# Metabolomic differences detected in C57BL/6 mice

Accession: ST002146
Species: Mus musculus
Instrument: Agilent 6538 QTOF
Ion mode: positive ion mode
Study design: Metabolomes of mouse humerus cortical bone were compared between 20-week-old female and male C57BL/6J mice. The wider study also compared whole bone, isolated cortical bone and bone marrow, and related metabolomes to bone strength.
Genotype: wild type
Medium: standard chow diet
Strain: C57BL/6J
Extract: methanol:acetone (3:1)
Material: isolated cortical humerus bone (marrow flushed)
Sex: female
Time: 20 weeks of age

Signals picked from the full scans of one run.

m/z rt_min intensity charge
415.208 5.88 2.0e3 -
314.779 5.88 1.6e3 -
131.959 5.88 1.5e3 -
565.035 5.88 1.4e3 -
611.039 5.88 1.4e3 -
555.076 5.88 1.2e3 -
110.056 5.88 1.2e3 -
488.306 5.88 1.2e3 -
589.111 5.88 1.1e3 -
268.257 5.88 1.0e3 -
878.558 5.90 4.8e3 1
440.308 5.90 2.8e3 1
120.078 5.90 2.1e3 -
109.943 5.90 1.6e3 -
289.155 5.90 1.5e3 -
1221.976 5.90 1.4e3 -
133.072 5.90 1.4e3 -
507.073 5.90 1.4e3 -
638.059 5.90 1.4e3 -
268.770 5.90 1.2e3 -
624.993 5.90 1.0e3 -
854.560 5.93 5.8e3 1
116.102 5.93 3.2e3 -
580.097 5.93 2.1e3 -
876.537 5.93 1.6e3 -
415.201 5.93 1.3e3 -
550.098 5.93 1.2e3 -
638.050 5.93 1.1e3 -
145.166 5.93 1.1e3 -
589.305 5.95 1.5e3 -
308.853 5.95 1.3e3 -
882.577 5.95 1.3e3 -
199.125 5.95 1.1e3 -
612.046 5.97 2.4e3 3
158.959 5.97 1.2e3 -
852.539 5.99 5.8e3 1
489.113 5.99 2.0e3 -
141.134 5.99 1.9e3 -
826.531 5.99 1.8e3 -
297.164 5.99 1.1e3 -
840.578 5.99 1.0e3 -
886.500 6.02 4.1e3 -
818.591 6.02 3.7e3 1
913.517 6.02 3.0e3 1
888.503 6.02 2.9e3 -
814.556 6.02 2.9e3 -
816.583 6.02 2.9e3 1
385.165 6.02 2.8e3 -
548.101 6.02 2.5e3 -
506.353 6.02 2.2e3 1
820.602 6.02 2.0e3 -
908.481 6.02 1.4e3 -
944.458 6.02 1.4e3 1
245.095 6.02 1.3e3 -
912.508 6.02 1.3e3 -
941.543 6.02 1.2e3 -
971.474 6.02 1.1e3 1
958.412 6.02 1.0e3 -
795.601 6.04 4.4e3 -
889.515 6.04 3.1e3 1
844.515 6.04 2.6e3 1
545.255 6.04 2.3e3 -
896.525 6.04 2.3e3 -
361.163 6.04 2.0e3 -
602.695 6.04 1.3e3 3
870.540 6.04 1.2e3 -
524.265 6.06 6.1e3 2
527.815 6.06 4.3e3 2
862.498 6.06 3.2e3 1
802.531 6.06 2.8e3 -
872.530 6.06 2.1e3 -
1009.562 6.06 1.7e3 -
892.533 6.06 1.4e3 -
948.490 6.06 1.3e3 1
884.488 6.06 1.3e3 -
144.133 6.06 1.2e3 -
206.890 6.06 1.1e3 -
790.557 6.08 4.5e3 1
924.483 6.08 1.3e3 -
923.482 6.08 1.0e3 -
778.526 6.11 3.7e3 -
337.161 6.11 2.2e3 -
865.511 6.11 2.2e3 -
627.056 6.11 2.1e3 -
850.540 6.11 1.6e3 -
245.133 6.11 1.3e3 -
1521.955 6.11 1.0e3 -
840.506 6.13 2.6e3 1
848.526 6.13 2.5e3 -
407.744 6.13 2.5e3 -
504.336 6.13 2.2e3 -
866.524 6.13 2.0e3 -
867.527 6.13 1.8e3 1
839.498 6.13 1.8e3 -
408.749 6.13 1.6e3 -
282.271 6.13 1.4e3 -
798.546 6.13 1.4e3 -
898.457 6.13 1.3e3 -
854.473 6.13 1.3e3 -
836.536 6.13 1.1e3 -
754.532 6.15 5.8e3 1
766.560 6.15 4.3e3 1
755.526 6.15 3.4e3 -
860.486 6.15 1.5e3 -
215.124 6.15 1.5e3 -
130.958 6.15 1.0e3 -
730.529 6.18 3.5e3 1
718.565 6.18 3.3e3 -
742.562 6.18 1.6e3 -
144.977 6.18 1.2e3 -
171.182 6.18 1.1e3 -
216.918 6.20 2.7e3 -
707.532 6.20 1.6e3 -
774.553 6.20 1.5e3 -
617.374 6.20 1.5e3 -
449.146 6.20 1.4e3 -
800.572 6.20 1.1e3 -
273.160 6.20 1.0e3 -
720.580 6.22 2.2e3 1
215.119 6.22 2.0e3 -
151.126 6.22 1.9e3 -
728.509 6.22 1.4e3 -
399.750 6.22 1.2e3 -
161.106 6.24 1.7e3 -
258.817 6.24 1.6e3 -
127.971 6.24 1.4e3 -
300.090 6.24 1.3e3 -
331.204 6.24 1.3e3 -
174.143 6.27 3.4e3 -
220.064 6.27 2.9e3 -
143.953 6.27 1.6e3 -
132.075 6.27 1.4e3 -
570.272 6.27 1.3e3 -
199.985 6.27 1.1e3 -
546.279 6.29 6.1e3 2
549.828 6.29 2.9e3 -
527.304 6.29 2.4e3 -
159.073 6.29 2.0e3 -
113.068 6.29 2.0e3 -
567.269 6.29 1.9e3 -
548.288 6.29 1.7e3 -
245.095 6.29 1.5e3 -
314.779 6.29 1.3e3 -
1053.592 6.29 1.1e3 -
305.154 6.31 2.4e3 -
138.965 6.31 1.7e3 -
141.933 6.33 3.3e3 -
154.899 6.33 2.0e3 -
103.127 6.33 1.4e3 -
162.943 6.33 1.2e3 -
453.157 6.36 4.0e3 1
143.958 6.36 1.4e3 -
453.164 6.38 3.9e3 1
142.945 6.38 3.4e3 -
104.954 6.38 3.0e3 -
165.922 6.38 1.6e3 -
387.277 6.38 1.6e3 -
240.235 6.38 1.2e3 -
526.306 6.40 3.6e3 -
226.152 6.40 3.0e3 -
116.970 6.40 1.9e3 -
570.272 6.40 1.3e3 -
286.829 6.43 1.1e3 -
197.920 6.45 1.5e3 -
158.066 6.45 1.2e3 -
588.403 6.47 1.5e3 -
254.866 6.47 1.5e3 -
135.098 6.47 1.3e3 -
153.116 6.47 1.3e3 -
162.939 6.47 1.1e3 -
278.799 6.47 1.0e3 -
215.119 6.49 2.1e3 -
650.435 6.49 1.4e3 -
262.129 6.49 1.3e3 -
109.081 6.49 1.2e3 -
282.277 6.49 1.1e3 -
557.825 6.52 6.2e3 2
568.289 6.52 3.6e3 -
571.843 6.52 2.5e3 -
120.907 6.56 6.1e3 -
217.103 6.56 5.0e3 -
134.887 6.56 1.5e3 -
213.144 6.56 1.3e3 -
174.952 6.56 1.2e3 -
144.133 6.56 1.1e3 -
813.673 6.58 2.6e3 1
815.688 6.58 2.1e3 1
437.190 6.58 1.9e3 -
811.661 6.58 1.9e3 -
835.657 6.58 1.7e3 1
113.105 6.58 1.4e3 -
435.302 6.58 1.2e3 -
787.665 6.61 1.7e3 -
285.276 6.61 1.2e3 -
268.262 6.61 1.2e3 -
116.106 6.63 2.2e3 -
296.864 6.63 1.2e3 -
289.119 6.65 1.3e3 -
1559.907 6.65 1.0e3 -
210.013 6.68 5.3e3 -
